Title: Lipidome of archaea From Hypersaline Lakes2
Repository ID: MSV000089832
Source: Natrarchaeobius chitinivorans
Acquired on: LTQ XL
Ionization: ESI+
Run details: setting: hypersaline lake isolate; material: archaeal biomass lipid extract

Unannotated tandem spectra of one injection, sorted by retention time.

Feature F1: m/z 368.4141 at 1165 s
BEGIN PEAKS
351.399 <1000>
334.382 <58>
333.338 <875>
291.303 <52>
263.304 <85>
217.277 <48>
213.218 <49>
207.198 <118>
193.131 <108>
191.203 <47>
179.188 <103>
165.174 <49>
153.185 <49>
97.131 <106>
END PEAKS

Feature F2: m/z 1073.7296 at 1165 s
BEGIN PEAKS
1071.793 <237>
1071.054 <557>
1056.837 <519>
1055.955 <1000>
1054.834 <477>
1054.185 <559>
1053.306 <272>
1039.036 <545>
1037.902 <342>
1035.458 <285>
1002.744 <279>
906.804 <281>
814.936 <274>
300.152 <378>
END PEAKS

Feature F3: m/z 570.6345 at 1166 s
BEGIN PEAKS
554.468 <312>
553.430 <1000>
551.593 <36>
550.773 <21>
509.595 <12>
465.569 <12>
372.421 <24>
371.430 <112>
315.280 <11>
265.283 <17>
221.273 <13>
177.193 <12>
133.159 <12>
END PEAKS

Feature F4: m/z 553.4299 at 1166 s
BEGIN PEAKS
509.456 <128>
465.378 <184>
372.412 <150>
371.317 <1000>
353.239 <83>
327.294 <65>
315.243 <150>
309.228 <83>
283.267 <71>
271.310 <111>
265.170 <146>
221.112 <125>
177.198 <228>
133.118 <225>
END PEAKS

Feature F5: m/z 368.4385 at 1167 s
BEGIN PEAKS
352.392 <57>
351.300 <818>
350.350 <1000>
333.359 <688>
315.375 <202>
277.325 <38>
263.325 <42>
233.285 <51>
221.280 <70>
207.248 <36>
203.256 <75>
165.075 <55>
151.040 <53>
121.154 <32>
END PEAKS

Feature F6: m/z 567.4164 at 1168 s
BEGIN PEAKS
523.408 <279>
479.484 <315>
372.378 <168>
371.293 <1000>
353.251 <122>
329.253 <422>
327.348 <108>
309.275 <121>
285.223 <527>
265.202 <252>
241.270 <139>
221.233 <225>
177.101 <359>
133.146 <408>
END PEAKS

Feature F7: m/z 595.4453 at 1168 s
BEGIN PEAKS
575.352 <91>
551.564 <312>
507.460 <320>
372.333 <160>
371.365 <1000>
357.338 <508>
353.303 <104>
313.308 <493>
309.301 <176>
283.276 <113>
265.328 <222>
221.232 <278>
177.168 <358>
133.173 <331>
END PEAKS

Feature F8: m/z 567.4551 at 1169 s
BEGIN PEAKS
523.485 <267>
479.466 <305>
372.268 <122>
371.282 <1000>
353.168 <115>
329.260 <521>
309.339 <150>
285.299 <471>
283.268 <111>
265.186 <259>
241.243 <98>
221.224 <234>
177.184 <383>
133.101 <367>
END PEAKS

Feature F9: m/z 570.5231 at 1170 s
BEGIN PEAKS
554.471 <330>
553.444 <1000>
551.554 <37>
550.787 <23>
465.523 <12>
372.365 <21>
371.352 <117>
315.281 <15>
309.210 <13>
271.275 <12>
265.180 <13>
221.157 <16>
END PEAKS

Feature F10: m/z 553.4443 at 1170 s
BEGIN PEAKS
509.560 <185>
465.384 <197>
372.365 <144>
371.295 <1000>
353.278 <101>
327.214 <71>
315.256 <228>
309.207 <73>
283.334 <93>
271.168 <168>
265.266 <159>
221.094 <169>
177.225 <249>
133.124 <262>
END PEAKS

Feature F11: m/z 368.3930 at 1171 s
BEGIN PEAKS
351.333 <685>
350.361 <1000>
334.400 <40>
333.331 <625>
277.280 <37>
255.181 <52>
237.181 <31>
223.141 <22>
217.218 <40>
203.246 <27>
179.155 <34>
167.189 <29>
137.133 <25>
95.118 <35>
END PEAKS

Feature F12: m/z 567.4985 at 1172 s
BEGIN PEAKS
523.457 <280>
479.428 <369>
372.331 <175>
371.234 <1000>
353.285 <94>
330.358 <86>
329.239 <485>
309.322 <125>
285.195 <551>
265.100 <239>
221.203 <198>
177.181 <386>
161.114 <84>
133.176 <354>
END PEAKS
